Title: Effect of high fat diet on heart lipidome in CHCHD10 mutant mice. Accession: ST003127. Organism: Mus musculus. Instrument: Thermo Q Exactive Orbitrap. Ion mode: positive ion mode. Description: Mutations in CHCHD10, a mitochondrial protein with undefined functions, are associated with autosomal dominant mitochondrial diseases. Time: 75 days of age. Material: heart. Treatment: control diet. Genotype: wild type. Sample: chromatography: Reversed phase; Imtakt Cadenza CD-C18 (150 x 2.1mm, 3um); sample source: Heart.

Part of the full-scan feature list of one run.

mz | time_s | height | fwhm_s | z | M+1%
665.4903 | 1260 | 7.6e5 | 10 | 1 | 41
311.2367 | 1260 | 3.8e5 | 7 | - | -
651.5339 | 1260 | 3.7e5 | 25 | 1 | 59
771.6357 | 1260 | 3.4e5 | 6 | - | -
996.3097 | 1260 | 3.4e5 | 10 | - | -
918.6925 | 1260 | 2.5e5 | 7 | 1 | 74
474.4022 | 1260 | 2.3e5 | 15 | - | -
669.5449 | 1261 | 2.1e6 | 8 | 1 | 48
341.3047 | 1261 | 2.1e6 | 10 | 1 | 23
902.6992 | 1261 | 1.8e6 | 9 | 1 | 59
728.6202 | 1261 | 6.5e5 | 6 | 1 | 57
624.6025 | 1261 | 3.3e5 | 5 | - | -
776.5049 | 1261 | 3.1e5 | 10 | - | -
564.6442 | 1262 | 2.0e6 | 9 | 1 | 41
796.5822 | 1262 | 1.9e6 | 11 | 1 | 45
828.5871 | 1262 | 1.7e6 | 11 | 1 | 54
800.6162 | 1262 | 1.4e6 | 11 | 1 | 49
828.6476 | 1262 | 1.3e6 | 12 | 1 | 57
671.5572 | 1262 | 1.1e6 | 8 | 1 | 44
850.6307 | 1262 | 6.7e5 | 11 | - | -
618.5219 | 1262 | 6.5e5 | 9 | 1 | 64
818.5638 | 1262 | 5.3e5 | 8 | 1 | 42
650.5713 | 1262 | 4.6e5 | 11 | 1 | 53
822.5977 | 1262 | 3.6e5 | 9 | 1 | 62
879.7018 | 1262 | 3.6e5 | 11 | - | -
716.6166 | 1262 | 3.5e5 | 11 | 1 | 53
681.6858 | 1262 | 3.0e5 | 8 | 1 | 51
1190.0984 | 1262 | 2.8e5 | 12 | 1 | 66
667.5268 | 1264 | 2.8e6 | 11 | 1 | 42
756.6328 | 1264 | 5.6e5 | 17 | 1 | 58
632.5979 | 1264 | 4.5e5 | 18 | 1 | 45
850.5693 | 1264 | 4.3e5 | 9 | - | -
785.2315 | 1264 | 3.1e5 | 7 | - | -
931.6890 | 1264 | 3.0e5 | 14 | 1 | 72
389.3048 | 1264 | 2.8e5 | 7 | - | -
894.6926 | 1264 | 2.5e5 | 15 | 1 | 61
1182.1082 | 1264 | 2.1e5 | 6 | - | -
748.5846 | 1265 | 2.4e6 | 9 | 1 | 48
758.6017 | 1265 | 1.3e6 | 18 | 1 | 46
612.5922 | 1265 | 1.1e6 | 12 | 1 | 39
909.7073 | 1265 | 5.4e5 | 14 | 1 | 64
782.6487 | 1265 | 4.9e5 | 17 | 1 | 67
728.5971 | 1265 | 3.8e5 | 19 | - | -
655.5266 | 1265 | 2.7e5 | 9 | - | -
769.4223 | 1265 | 2.5e5 | 8 | - | -
960.7335 | 1266 | 1.1e6 | 9 | 1 | 57
770.5658 | 1266 | 7.1e5 | 11 | 1 | 53
634.5742 | 1266 | 5.7e5 | 8 | 1 | 39
745.6219 | 1266 | 4.0e5 | 8 | - | -
1167.1070 | 1266 | 3.4e5 | 7 | 1 | 59
1146.1287 | 1266 | 3.2e5 | 7 | - | -
1145.1255 | 1266 | 2.6e5 | 7 | - | -
309.3260 | 1266 | 2.4e5 | 11 | - | -
624.6414 | 1267 | 3.8e6 | 8 | 1 | 42
609.6041 | 1267 | 2.9e6 | 8 | 1 | 23
610.6254 | 1267 | 2.4e6 | 11 | 1 | 48
603.5225 | 1267 | 2.3e6 | 11 | 1 | 46
1152.1072 | 1267 | 2.1e6 | 8 | 1 | 91
824.6161 | 1267 | 1.1e6 | 8 | - | -
982.7156 | 1267 | 1.1e6 | 11 | 1 | 53
876.6833 | 1267 | 1.1e6 | 9 | 1 | 61
838.6819 | 1267 | 8.3e5 | 14 | - | -
282.2790 | 1267 | 7.4e5 | 11 | - | -
720.6717 | 1267 | 5.0e5 | 9 | 1 | 37
281.2947 | 1267 | 3.2e5 | 8 | - | -
693.6610 | 1267 | 2.4e5 | 12 | - | -
764.6414 | 1267 | 2.3e5 | 21 | - | -
327.3367 | 1267 | 2.2e5 | 7 | - | -
623.6193 | 1268 | 1.9e6 | 12 | - | -
310.3100 | 1268 | 8.3e5 | 8 | 1 | 22
852.6835 | 1268 | 7.8e5 | 12 | - | -
1158.7842 | 1268 | 5.5e5 | 11 | 1 | 56
1171.1405 | 1268 | 4.3e5 | 6 | 1 | 76
1136.8022 | 1268 | 3.9e5 | 9 | 1 | 78
618.5455 | 1268 | 3.6e5 | 9 | - | -
623.5005 | 1268 | 2.7e5 | 8 | - | -
1193.1226 | 1268 | 2.6e5 | 8 | 1 | 116
744.5897 | 1268 | 2.4e5 | 12 | - | -
832.6629 | 1269 | 3.8e6 | 8 | 1 | 49
810.6828 | 1269 | 1.9e6 | 9 | 1 | 44
792.6687 | 1269 | 5.0e5 | 9 | 1 | 68
387.2891 | 1269 | 4.6e5 | 8 | - | -
848.6368 | 1269 | 4.6e5 | 11 | 1 | 49
650.6188 | 1269 | 3.1e5 | 11 | - | -
738.6011 | 1269 | 2.7e5 | 8 | - | -
830.6618 | 1271 | 1.6e6 | 15 | 1 | 49
849.6811 | 1271 | 6.8e5 | 11 | 1 | 64
804.6463 | 1271 | 5.9e5 | 8 | 1 | 69
707.7023 | 1271 | 2.1e5 | 9 | - | -
827.6993 | 1272 | 4.0e6 | 12 | 1 | 51
569.5690 | 1272 | 2.6e5 | 9 | - | -
814.5353 | 1272 | 2.2e5 | 27 | 1 | 57
880.6764 | 1273 | 4.1e5 | 8 | 1 | 58
813.6197 | 1273 | 3.8e5 | 13 | - | -
839.6829 | 1273 | 2.5e5 | 12 | - | -
703.5468 | 1273 | 2.2e5 | 13 | - | -
833.7094 | 1274 | 1.5e6 | 11 | 1 | 51
858.6362 | 1274 | 1.2e6 | 9 | 1 | 65
811.6620 | 1274 | 1.1e6 | 8 | 1 | 56
698.5927 | 1274 | 6.2e5 | 26 | 1 | 49
800.6529 | 1274 | 4.4e5 | 13 | - | -
855.6929 | 1274 | 3.1e5 | 8 | - | -
654.5795 | 1274 | 2.7e5 | 15 | - | -
735.5326 | 1274 | 2.3e5 | 9 | - | -
604.6023 | 1274 | 2.2e5 | 7 | - | -
784.6658 | 1275 | 3.5e6 | 8 | 1 | 44
839.6391 | 1275 | 2.5e6 | 7 | 1 | 48
908.6428 | 1275 | 2.0e6 | 8 | 1 | 45
766.6546 | 1275 | 8.6e5 | 11 | 1 | 61
822.6218 | 1275 | 7.3e5 | 7 | - | -
774.6368 | 1275 | 6.6e5 | 11 | 1 | 53
881.6232 | 1275 | 5.8e5 | 11 | 1 | 52
880.6190 | 1275 | 4.2e5 | 7 | - | -
1010.7509 | 1275 | 2.6e5 | 6 | - | -
924.6168 | 1275 | 2.3e5 | 6 | - | -
891.6545 | 1276 | 6.4e5 | 10 | 1 | 60
824.1670 | 1276 | 5.9e5 | 7 | - | -
866.6581 | 1276 | 4.0e5 | 6 | - | -
719.5586 | 1278 | 7.5e5 | 15 | 1 | 63
743.7048 | 1278 | 3.6e5 | 8 | - | -
754.6542 | 1278 | 3.4e5 | 15 | 1 | 76
862.6343 | 1278 | 2.5e5 | 7 | - | -
551.5031 | 1279 | 3.3e6 | 8 | 1 | 37
714.6031 | 1279 | 2.1e6 | 11 | 1 | 55
878.6990 | 1279 | 1.7e6 | 10 | 1 | 56
627.5350 | 1279 | 1.3e6 | 10 | 1 | 47
607.4698 | 1279 | 1.1e6 | 10 | 1 | 37
361.2733 | 1279 | 9.3e5 | 8 | 1 | 20
704.6177 | 1279 | 5.4e5 | 10 | 1 | 52
752.5056 | 1279 | 4.4e5 | 10 | 1 | 45
287.2366 | 1279 | 3.9e5 | 7 | - | -
917.6635 | 1279 | 2.7e5 | 16 | - | -
697.5756 | 1279 | 2.7e5 | 13 | - | -
785.6244 | 1279 | 2.3e5 | 6 | - | -
1167.7801 | 1279 | 2.2e5 | 7 | 1 | 41
633.4853 | 1280 | 3.8e6 | 11 | 1 | 40
689.5898 | 1280 | 2.7e6 | 11 | 1 | 29
828.6853 | 1280 | 9.1e5 | 8 | 1 | 62
1186.0180 | 1280 | 4.5e5 | 8 | 1 | 92
569.5130 | 1280 | 2.8e5 | 7 | - | -
900.6018 | 1280 | 2.4e5 | 5 | - | -
656.5660 | 1280 | 2.4e5 | 6 | - | -
808.6201 | 1281 | 3.9e6 | 10 | 1 | 43
595.5295 | 1281 | 1.7e6 | 8 | 1 | 46
832.6203 | 1281 | 1.5e6 | 10 | 1 | 51
912.7064 | 1281 | 1.5e6 | 12 | 1 | 72
646.5763 | 1281 | 1.1e6 | 8 | 1 | 48
651.5321 | 1281 | 7.6e5 | 11 | 1 | 53
746.3255 | 1281 | 6.7e5 | 10 | 1 | 32
746.6393 | 1281 | 4.2e5 | 10 | 1 | 54
655.5647 | 1281 | 3.4e5 | 10 | - | -
672.5919 | 1281 | 3.4e5 | 8 | - | -
852.5867 | 1281 | 2.6e5 | 7 | - | -
844.6430 | 1281 | 2.5e5 | 7 | - | -
625.5165 | 1281 | 2.4e5 | 10 | - | -
672.5640 | 1281 | 2.2e5 | 6 | - | -
629.5495 | 1282 | 2.0e6 | 13 | 1 | 46
725.3960 | 1282 | 1.5e6 | 10 | 1 | 42
918.6964 | 1282 | 1.2e6 | 10 | 1 | 62
830.6026 | 1282 | 9.7e5 | 11 | 1 | 60
702.4888 | 1282 | 5.6e5 | 11 | 1 | 47
798.6345 | 1282 | 5.2e5 | 12 | 1 | 51
854.6032 | 1282 | 4.2e5 | 10 | 1 | 61
895.6834 | 1282 | 2.7e5 | 7 | - | -
610.5769 | 1282 | 2.4e5 | 11 | - | -
659.5008 | 1284 | 3.9e6 | 13 | 1 | 45
621.5447 | 1284 | 2.0e6 | 10 | 1 | 41
852.6834 | 1284 | 9.4e5 | 11 | 1 | 51
856.6768 | 1284 | 6.5e5 | 10 | 1 | 66
728.5045 | 1286 | 5.4e5 | 15 | 1 | 44
712.6097 | 1286 | 3.0e5 | 26 | - | -
711.5145 | 1286 | 2.8e5 | 11 | - | -
365.3047 | 1288 | 3.1e5 | 12 | - | -
1071.3295 | 1288 | 2.7e5 | 8 | 1 | 93
598.5590 | 1288 | 2.2e5 | 8 | - | -
669.5420 | 1290 | 3.9e6 | 11 | 1 | 48
746.6076 | 1290 | 2.9e6 | 8 | 1 | 57
685.5170 | 1290 | 9.1e5 | 11 | 1 | 50
854.6985 | 1290 | 8.0e5 | 11 | 1 | 43
644.5585 | 1290 | 3.8e5 | 8 | - | -
680.6183 | 1290 | 2.5e5 | 14 | - | -
861.6766 | 1290 | 2.2e5 | 12 | - | -
810.6367 | 1291 | 1.2e6 | 9 | 1 | 44
996.7311 | 1291 | 8.3e5 | 9 | 1 | 59
367.3205 | 1291 | 3.1e5 | 11 | - | -
767.5367 | 1291 | 2.4e5 | 7 | - | -
648.5647 | 1291 | 2.3e5 | 9 | - | -
1070.3277 | 1291 | 2.2e5 | 8 | - | -
632.5375 | 1292 | 3.7e6 | 9 | 1 | 43
695.7017 | 1292 | 2.8e6 | 8 | 1 | 52
681.6861 | 1292 | 2.3e6 | 8 | 1 | 47
1188.1564 | 1292 | 1.8e6 | 7 | 1 | 84
578.6593 | 1292 | 1.7e6 | 9 | 1 | 44
638.6182 | 1292 | 1.6e6 | 8 | 1 | 46
337.2733 | 1292 | 1.2e6 | 11 | 1 | 26
558.5608 | 1292 | 1.2e6 | 9 | 1 | 45
974.7498 | 1292 | 1.1e6 | 9 | 1 | 68
652.6344 | 1292 | 9.6e5 | 9 | 1 | 35
747.7328 | 1292 | 7.6e5 | 9 | 1 | 52
834.6364 | 1292 | 7.4e5 | 11 | 1 | 46
